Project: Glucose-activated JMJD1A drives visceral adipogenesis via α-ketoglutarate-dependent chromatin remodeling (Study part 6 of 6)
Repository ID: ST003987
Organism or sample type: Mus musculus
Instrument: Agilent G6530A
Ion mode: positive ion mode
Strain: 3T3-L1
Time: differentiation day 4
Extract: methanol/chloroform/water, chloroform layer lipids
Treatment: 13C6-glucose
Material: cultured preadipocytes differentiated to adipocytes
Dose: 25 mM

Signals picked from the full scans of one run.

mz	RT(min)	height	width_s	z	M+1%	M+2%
207.162	4.51	3.5e2	7	-	-	-
135.108	4.52	5.0e2	3	-	-	-
127.083	4.52	3.6e2	14	-	-	-
237.182	4.54	3.3e2	7	-	-	-
436.342	4.54	3.2e2	15	-	-	-
207.158	4.55	2.8e2	5	-	-	-
239.147	4.55	2.7e2	5	-	-	-
219.194	4.55	2.6e2	10	-	-	-
332.278	4.58	7.8e2	11	-	-	-
135.108	4.58	6.0e2	13	-	-	-
296.243	4.58	3.8e2	16	-	-	-
155.108	4.59	3.0e2	10	-	-	-
667.319	4.61	3.2e2	5	1	45	-
288.253	4.62	3.8e2	7	-	-	-
199.170	4.65	4.2e2	13	-	-	-
274.275	4.65	2.8e2	7	-	-	-
297.243	4.66	3.8e2	17	-	-	-
436.338	4.66	3.4e2	23	-	-	-
125.068	4.67	3.2e2	21	-	-	-
107.075	4.67	3.0e2	13	-	-	-
102.128	4.67	3.0e2	15	-	-	-
149.058	4.68	2.8e2	7	-	-	-
134.079	4.69	3.5e2	5	-	-	-
163.137	4.70	2.9e2	5	-	-	-
241.213	4.70	2.6e2	31	-	-	-
111.091	4.72	5.6e2	33	-	-	-
366.371	4.72	5.0e2	81	-	-	-
144.101	4.72	2.5e2	7	-	-	-
343.153	4.74	6.4e2	7	1	38	-
130.087	4.75	6.3e2	48	-	-	-
112.075	4.76	4.5e2	6	-	-	-
168.036	4.76	3.1e2	25	-	-	-
149.062	4.77	3.2e2	23	-	-	-
153.097	4.78	2.7e2	6	-	-	-
252.189	4.79	7.6e2	5	-	-	-
312.325	4.79	6.7e2	104	-	-	-
127.085	4.79	4.3e2	40	-	-	-
237.184	4.79	4.0e2	5	-	-	-
205.065	4.79	3.2e2	9	-	-	-
265.216	4.79	2.6e2	14	-	-	-
135.102	4.80	5.6e2	39	-	-	-
253.215	4.80	4.8e2	9	-	-	-
269.212	4.80	4.4e2	19	-	-	-
311.257	4.80	3.9e2	5	-	-	-
168.123	4.80	3.3e2	5	-	-	-
237.179	4.82	3.5e2	10	-	-	-
401.290	4.84	4.0e2	37	-	-	-
134.077	4.85	3.1e2	5	-	-	-
223.065	4.86	5.4e2	6	-	-	-
280.160	4.86	3.7e2	11	-	-	-
209.086	4.87	2.5e2	17	-	-	-
436.346	4.88	3.6e2	9	-	-	-
253.210	4.88	3.0e2	6	-	-	-
133.086	4.89	3.2e2	27	-	-	-
365.356	4.89	3.2e2	6	-	-	-
114.091	4.89	2.6e2	14	-	-	-
163.133	4.90	2.6e2	14	-	-	-
207.162	4.93	4.7e2	21	-	-	-
448.285	4.93	3.5e2	6	-	-	-
155.107	4.94	2.9e2	19	-	-	-
244.264	4.95	5.5e2	6	1	23	-
112.079	4.95	4.2e2	7	-	-	-
288.253	4.95	3.2e2	13	-	-	-
116.107	4.95	3.1e2	11	-	-	-
223.061	4.95	2.9e2	5	-	-	-
365.137	4.97	2.9e2	8	-	-	-
327.079	4.97	2.6e2	7	-	-	-
235.167	4.98	4.5e2	17	-	-	-
109.100	4.98	4.4e2	14	-	-	-
374.197	4.98	3.5e2	7	-	-	-
168.039	4.98	2.7e2	8	-	-	-
388.212	4.99	9.1e2	5	-	-	-
111.092	4.99	4.9e2	16	-	-	-
187.133	5.00	4.2e2	9	-	-	-
203.113	5.00	2.7e2	7	-	-	-
161.099	5.01	3.2e2	6	-	-	-
296.242	5.03	3.0e2	10	-	-	-
183.089	5.04	2.9e2	12	-	-	-
344.226	5.04	2.5e2	10	-	-	-
219.175	5.05	2.9e2	5	-	-	-
122.095	5.05	2.6e2	26	-	-	-
255.230	5.06	4.0e2	5	-	-	-
207.166	5.07	4.5e2	11	-	-	-
316.233	5.08	3.0e2	9	-	-	-
401.293	5.09	3.7e2	9	-	-	-
259.190	5.09	3.0e2	4	-	-	-
312.328	5.12	5.4e2	5	-	-	-
237.183	5.12	3.2e2	5	-	-	-
199.171	5.12	2.7e2	16	-	-	-
280.159	5.14	5.6e2	6	-	-	-
130.089	5.14	4.6e2	5	-	-	-
255.232	5.14	3.7e2	10	-	-	-
616.174	5.15	3.6e2	6	-	-	-
436.338	5.16	3.0e2	16	-	-	-
130.051	5.17	2.7e2	19	-	-	-
308.292	5.17	2.6e2	6	-	-	-
130.086	5.18	4.8e2	32	-	-	-
123.050	5.18	2.7e2	31	-	-	-
311.308	5.18	2.5e2	5	-	-	-
172.146	5.19	9.1e2	11	-	-	-
241.214	5.19	3.0e2	18	-	-	-
107.073	5.19	2.7e2	6	-	-	-
239.198	5.20	2.9e2	7	-	-	-
200.199	5.22	5.3e2	10	-	-	-
296.242	5.22	4.9e2	13	-	-	-
207.164	5.22	3.2e2	15	-	-	-
149.059	5.22	2.8e2	5	-	-	-
401.293	5.24	4.4e2	7	-	-	-
312.328	5.25	6.5e2	7	-	-	-
396.343	5.26	3.9e2	11	-	-	-
101.068	5.27	3.0e2	6	-	-	-
308.279	5.28	4.6e2	7	-	-	-
924.010	5.28	3.1e2	43	-	-	-
185.114	5.28	2.9e2	7	-	-	-
291.252	5.29	7.6e2	7	-	-	-
225.132	5.30	5.6e2	32	-	-	-
609.279	5.30	3.4e2	41	-	-	-
207.160	5.30	3.4e2	7	-	-	-
226.198	5.30	2.9e2	8	-	-	-
219.175	5.30	2.6e2	21	-	-	-
401.289	5.31	3.9e2	21	-	-	-
396.349	5.31	3.9e2	15	-	-	-
284.291	5.31	3.6e2	5	-	-	-
168.036	5.31	3.0e2	12	-	-	-
264.250	5.31	2.7e2	10	-	-	-
247.226	5.32	9.0e2	9	1	20	-
420.231	5.32	3.6e2	27	-	-	-
311.310	5.32	2.8e2	7	-	-	-
267.174	5.33	5.5e2	6	-	-	-
129.053	5.36	3.7e2	9	-	-	-
107.070	5.37	4.2e2	19	-	-	-
129.057	5.37	2.9e2	7	-	-	-
111.045	5.37	2.6e2	9	-	-	-
259.190	5.38	6.7e2	6	1	24	-
365.358	5.38	4.9e2	40	-	-	-
283.263	5.38	3.2e2	9	-	-	-
101.063	5.39	3.8e2	18	-	-	-
144.103	5.39	2.6e2	11	-	-	-
282.279	5.39	2.5e2	9	-	-	-
296.246	5.41	4.3e2	10	-	-	-
185.115	5.41	3.7e2	5	-	-	-
225.129	5.42	4.3e2	13	-	-	-
133.086	5.42	3.1e2	9	-	-	-
109.075	5.43	3.9e2	36	-	-	-
436.343	5.43	3.0e2	38	-	-	-
155.108	5.45	2.5e2	8	-	-	-
112.075	5.46	4.9e2	49	-	-	-
392.287	5.46	4.1e2	50	-	-	-
116.107	5.46	3.4e2	9	-	-	-
392.282	5.48	3.8e2	7	-	-	-
241.213	5.48	3.8e2	11	-	-	-
139.116	5.48	2.7e2	4	-	-	-
168.036	5.50	3.8e2	13	-	-	-
124.094	5.50	2.7e2	7	-	-	-
185.081	5.51	3.5e2	4	-	-	-
207.161	5.51	3.1e2	15	-	-	-
308.290	5.51	3.0e2	8	-	-	-
117.095	5.51	2.8e2	11	-	-	-
226.196	5.51	2.5e2	7	-	-	-
296.242	5.52	3.8e2	23	-	-	-
259.154	5.52	3.2e2	6	-	-	-
252.187	5.53	9.9e2	141	-	-	-
130.085	5.53	5.2e2	33	-	-	-
163.133	5.53	3.4e2	12	-	-	-
183.090	5.57	3.6e2	22	-	-	-
253.210	5.57	2.7e2	19	-	-	-
436.338	5.58	3.4e2	10	-	-	-
497.333	5.59	9.7e2	4	1	38	21
500.342	5.59	2.6e2	5	-	-	-
297.243	5.60	3.3e2	29	-	-	-
269.215	5.61	4.8e2	19	1	29	-
225.134	5.62	5.1e2	8	-	-	-
237.179	5.62	3.4e2	9	-	-	-
555.291	5.62	3.3e2	3	-	-	-
226.199	5.62	2.8e2	3	-	-	-
133.086	5.62	2.8e2	12	-	-	-
127.085	5.64	4.3e2	32	-	-	-
135.102	5.67	6.6e2	110	-	-	-
102.127	5.67	3.1e2	27	-	-	-
156.155	5.67	2.6e2	7	-	-	-
339.287	5.68	7.6e2	5	1	34	-
312.328	5.68	6.3e2	4	-	-	-
227.202	5.68	2.7e2	9	-	-	-
452.278	5.69	4.9e2	5	-	-	-
436.339	5.69	3.1e2	13	-	-	-
155.106	5.69	2.7e2	21	-	-	-
420.231	5.71	3.0e2	27	-	-	-
367.236	5.72	7.8e2	4	1	31	-
107.074	5.73	2.7e2	11	-	-	-
127.112	5.74	2.7e2	11	-	-	-
854.058	5.74	2.7e2	52	-	-	-
415.313	5.76	4.5e2	5	-	-	-
420.237	5.76	2.5e2	7	-	-	-
396.352	5.77	4.2e2	20	-	-	-
343.153	5.77	4.1e2	27	-	-	-
207.159	5.77	4.1e2	11	-	-	-
500.343	5.77	2.6e2	3	-	-	-
366.372	5.78	4.3e2	5	-	-	-
226.198	5.78	3.2e2	8	-	-	-
222.111	5.78	2.7e2	3	-	-	-
